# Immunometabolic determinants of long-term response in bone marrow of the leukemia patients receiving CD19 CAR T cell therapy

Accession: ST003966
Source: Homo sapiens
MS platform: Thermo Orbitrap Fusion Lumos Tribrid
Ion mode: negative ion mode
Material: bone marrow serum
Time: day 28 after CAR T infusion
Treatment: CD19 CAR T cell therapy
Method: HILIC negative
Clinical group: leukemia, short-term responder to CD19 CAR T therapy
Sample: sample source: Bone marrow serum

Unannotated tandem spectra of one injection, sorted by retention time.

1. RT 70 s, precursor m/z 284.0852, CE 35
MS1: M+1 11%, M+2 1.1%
-----
59.0134 / 100
110.0354 / 3
-----

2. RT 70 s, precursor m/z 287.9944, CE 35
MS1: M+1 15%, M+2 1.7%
-----
59.0134 / 100
143.9514 / 3
203.9722 / 3
-----

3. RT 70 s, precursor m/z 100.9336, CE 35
-----
59.0134 / 100
60.0168 / 6
83.9304 / 12
100.9331 / 19
-----

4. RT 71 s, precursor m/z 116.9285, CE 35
-----
99.9253 / 100
116.9280 / 57
-----

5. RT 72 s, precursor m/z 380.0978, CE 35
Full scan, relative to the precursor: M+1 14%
-----
157.0412 / 100
-----

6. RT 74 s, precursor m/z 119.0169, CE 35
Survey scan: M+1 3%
-----
59.0134 / 100
-----

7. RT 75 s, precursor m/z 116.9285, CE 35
-----
59.0134 / 18
100.9254 / 100
-----

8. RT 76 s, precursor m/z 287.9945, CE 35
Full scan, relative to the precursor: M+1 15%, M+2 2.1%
-----
59.0134 / 100
143.9514 / 3
203.9722 / 3
-----

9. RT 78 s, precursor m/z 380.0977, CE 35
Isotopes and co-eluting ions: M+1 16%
-----
157.0411 / 100
-----

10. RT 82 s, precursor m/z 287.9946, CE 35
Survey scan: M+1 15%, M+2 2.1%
-----
59.0134 / 100
143.9513 / 3
203.9722 / 3
-----

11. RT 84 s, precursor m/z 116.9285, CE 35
-----
99.9252 / 100
116.9279 / 57
-----

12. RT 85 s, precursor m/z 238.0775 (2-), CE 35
-----
80.9165 / 4
96.9597 / 100
238.0772 / 53
-----

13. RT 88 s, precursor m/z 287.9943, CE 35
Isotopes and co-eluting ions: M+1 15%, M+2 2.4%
-----
59.0134 / 100
143.9514 / 3
203.9722 / 3
-----

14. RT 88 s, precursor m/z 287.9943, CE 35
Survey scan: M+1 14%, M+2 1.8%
-----
59.0134 / 100
60.0168 / 12
61.9879 / 4
-----

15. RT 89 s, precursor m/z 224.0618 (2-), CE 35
-----
96.9596 / 100
224.0609 / 56
351.1622 / 8
-----

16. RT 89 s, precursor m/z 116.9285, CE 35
-----
99.9252 / 100
116.9279 / 59
-----

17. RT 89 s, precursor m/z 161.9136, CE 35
-----
59.0134 / 3
61.9879 / 19
99.9253 / 16
115.9201 / 100
-----

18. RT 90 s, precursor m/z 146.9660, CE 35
-----
61.9879 / 100
-----

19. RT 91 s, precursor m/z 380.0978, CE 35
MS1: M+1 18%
-----
157.0411 / 100
-----

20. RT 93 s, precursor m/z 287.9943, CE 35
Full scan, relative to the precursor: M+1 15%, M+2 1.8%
-----
59.0134 / 100
143.9514 / 4
-----

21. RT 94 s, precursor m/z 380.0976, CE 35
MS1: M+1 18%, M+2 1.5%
-----
157.0412 / 100
158.0445 / 53
-----

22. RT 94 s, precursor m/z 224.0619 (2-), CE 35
-----
96.9597 / 100
224.0615 / 62
351.1636 / 8
-----

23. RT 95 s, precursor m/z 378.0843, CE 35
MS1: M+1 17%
-----
137.0172 / 7
138.0251 / 15
155.0278 / 100
202.0414 / 7
222.0475 / 30
378.0827 / 3
-----

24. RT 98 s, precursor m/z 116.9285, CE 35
-----
99.9253 / 100
116.9280 / 58
-----

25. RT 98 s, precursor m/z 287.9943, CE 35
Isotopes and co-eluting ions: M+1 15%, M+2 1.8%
-----
59.0134 / 100
143.9514 / 3
203.9723 / 3
-----

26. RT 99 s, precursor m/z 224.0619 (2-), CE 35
-----
96.9597 / 100
224.0615 / 59
351.1636 / 7
-----

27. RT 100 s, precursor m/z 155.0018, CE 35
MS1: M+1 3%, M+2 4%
-----
59.0134 / 100
-----

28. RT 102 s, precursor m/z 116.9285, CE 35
-----
59.0134 / 18
100.9254 / 100
-----

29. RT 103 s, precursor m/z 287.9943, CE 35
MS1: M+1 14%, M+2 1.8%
-----
59.0134 / 100
143.9513 / 3
203.9722 / 3
-----

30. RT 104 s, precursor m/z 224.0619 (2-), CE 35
-----
96.9597 / 100
224.0614 / 60
351.1633 / 9
-----

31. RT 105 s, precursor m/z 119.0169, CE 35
-----
59.0134 / 100
-----

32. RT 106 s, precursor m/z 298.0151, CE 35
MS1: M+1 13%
-----
48.9833 / 10
59.0134 / 50
66.9084 / 9
79.9569 / 11
90.9784 / 10
168.9590 / 19
183.0112 / 100
184.0148 / 39
185.0228 / 17
185.8477 / 14
196.9902 / 42
211.0059 / 21
211.9123 / 12
226.0298 / 21
227.2530 / 11
237.9940 / 12
239.0007 / 63
298.0134 / 40
-----

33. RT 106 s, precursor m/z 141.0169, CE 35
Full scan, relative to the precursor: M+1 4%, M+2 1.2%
-----
59.0134 / 100
-----

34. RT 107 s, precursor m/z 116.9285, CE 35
-----
99.9253 / 100
116.9280 / 59
-----

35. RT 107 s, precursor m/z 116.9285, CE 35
-----
59.0134 / 11
100.9254 / 100
-----

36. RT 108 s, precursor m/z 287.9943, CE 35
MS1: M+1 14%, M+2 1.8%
-----
59.0134 / 100
143.9514 / 3
203.9723 / 3
-----

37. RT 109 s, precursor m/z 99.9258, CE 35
-----
59.0134 / 100
-----

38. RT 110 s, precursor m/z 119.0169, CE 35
-----
59.0134 / 100
-----

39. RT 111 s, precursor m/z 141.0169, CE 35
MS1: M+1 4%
-----
59.0134 / 100
-----

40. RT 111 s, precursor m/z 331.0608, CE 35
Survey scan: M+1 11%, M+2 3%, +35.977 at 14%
-----
57.9753 / 100
-----
